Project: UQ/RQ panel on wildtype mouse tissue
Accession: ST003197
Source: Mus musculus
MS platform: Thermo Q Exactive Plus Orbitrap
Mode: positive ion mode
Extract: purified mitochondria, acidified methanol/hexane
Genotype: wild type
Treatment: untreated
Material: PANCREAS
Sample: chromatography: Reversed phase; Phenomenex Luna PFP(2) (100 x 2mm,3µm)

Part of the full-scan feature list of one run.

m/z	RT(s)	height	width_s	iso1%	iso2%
773.594	40	4.6e4	6	-	-
912.585	40	4.3e4	1	-	-
616.464	40	4.1e4	2	27	-
798.598	40	5.7e4	1	-	-
912.559	40	3.4e4	1	-	-
830.558	40	3.2e4	5	-	-
929.593	40	3.8e4	4	-	-
794.566	40	6.6e4	2	-	-
864.537	40	3.5e4	1	-	-
760.809	41	4.0e4	1	-	-
890.602	41	3.5e4	5	-	-
878.544	41	5.7e4	3	-	-
744.581	42	6.2e4	10	-	-
770.573	42	6.1e4	16	-	-
863.531	42	5.5e4	3	-	-
912.582	42	5.4e4	3	-	-
891.470	42	4.7e4	3	-	-
624.202	42	4.0e4	2	44	-
721.565	42	9.5e4	43	-	-
874.723	42	7.5e4	41	-	-
798.555	42	5.6e4	1	-	-
773.604	42	4.0e4	3	-	-
892.485	42	4.0e4	2	-	-
979.584	42	4.8e4	1	-	-
828.551	42	3.6e4	5	-	-
719.569	43	4.3e4	12	-	-
854.568	43	3.9e4	5	-	-
795.580	43	3.1e4	13	-	-
957.521	43	6.1e4	17	-	-
882.492	43	4.6e4	6	-	-
734.296	43	3.4e4	10	-	-
875.729	43	3.8e4	19	-	-
824.594	43	3.1e4	2	-	-
718.571	43	8.3e4	17	-	-
816.689	43	6.4e4	80	-	-
767.555	43	3.9e4	8	-	-
903.586	43	9.6e4	35	-	-
818.593	43	9.4e4	5	48	-
927.755	43	7.7e4	75	33	-
854.583	43	4.3e4	4	-	-
907.590	44	8.4e4	14	-	-
703.546	44	3.0e4	6	-	-
600.512	44	7.3e4	20	-	-
749.601	44	7.4e4	18	-	-
878.559	44	6.2e4	4	-	-
929.599	44	4.4e4	4	-	-
801.552	44	5.9e4	3	-	-
890.594	44	4.9e4	7	-	-
849.560	44	3.4e4	5	-	-
928.610	44	7.8e4	2	-	-
864.550	44	3.4e4	4	-	-
851.561	44	3.4e4	1	-	-
848.562	45	6.0e4	4	-	-
788.856	45	4.8e4	1	-	-
926.522	45	7.7e4	5	-	-
873.567	45	7.1e4	4	-	-
802.557	45	6.7e4	16	-	-
773.512	45	5.3e4	2	-	-
824.546	45	5.3e4	2	-	-
789.920	45	3.3e4	9	-	-
820.571	45	5.8e4	2	-	-
824.562	45	4.7e4	2	-	-
918.554	45	4.5e4	2	-	-
933.537	45	3.9e4	4	-	-
922.722	45	3.0e4	10	49	-
932.497	45	4.2e4	2	-	-
912.588	45	4.4e4	2	-	-
861.525	45	5.6e4	4	-	-
822.547	45	5.4e4	15	-	-
830.574	45	4.1e4	4	-	-
897.492	45	3.7e4	4	-	-
706.548	45	6.1e4	60	-	-
927.525	45	4.1e4	3	-	-
846.538	45	3.2e4	11	-	-
805.569	46	3.9e4	3	-	-
929.583	46	3.9e4	3	-	-
820.582	46	4.8e4	4	-	-
882.511	46	4.0e4	2	-	-
854.563	46	3.2e4	3	-	-
892.481	46	4.2e4	3	-	-
794.575	47	7.3e4	10	-	-
912.556	47	3.9e4	1	-	-
818.594	47	8.4e4	15	-	-
788.856	47	4.7e4	1	-	-
772.584	47	8.5e4	2	-	-
861.499	47	6.3e4	2	-	-
891.442	48	5.6e4	3	-	-
745.580	48	3.5e4	14	-	-
805.572	48	3.8e4	3	-	-
798.560	48	5.2e4	3	-	-
928.610	48	5.0e4	1	-	-
892.452	48	4.2e4	2	-	-
773.616	48	3.7e4	2	-	-
703.550	48	3.7e4	9	-	-
878.535	48	5.3e4	1	-	-
894.462	49	3.2e4	2	-	-
864.548	49	4.1e4	3	-	-
610.184	49	5.5e4	88	-	-
864.538	49	3.8e4	4	-	-
882.492	49	4.2e4	8	-	-
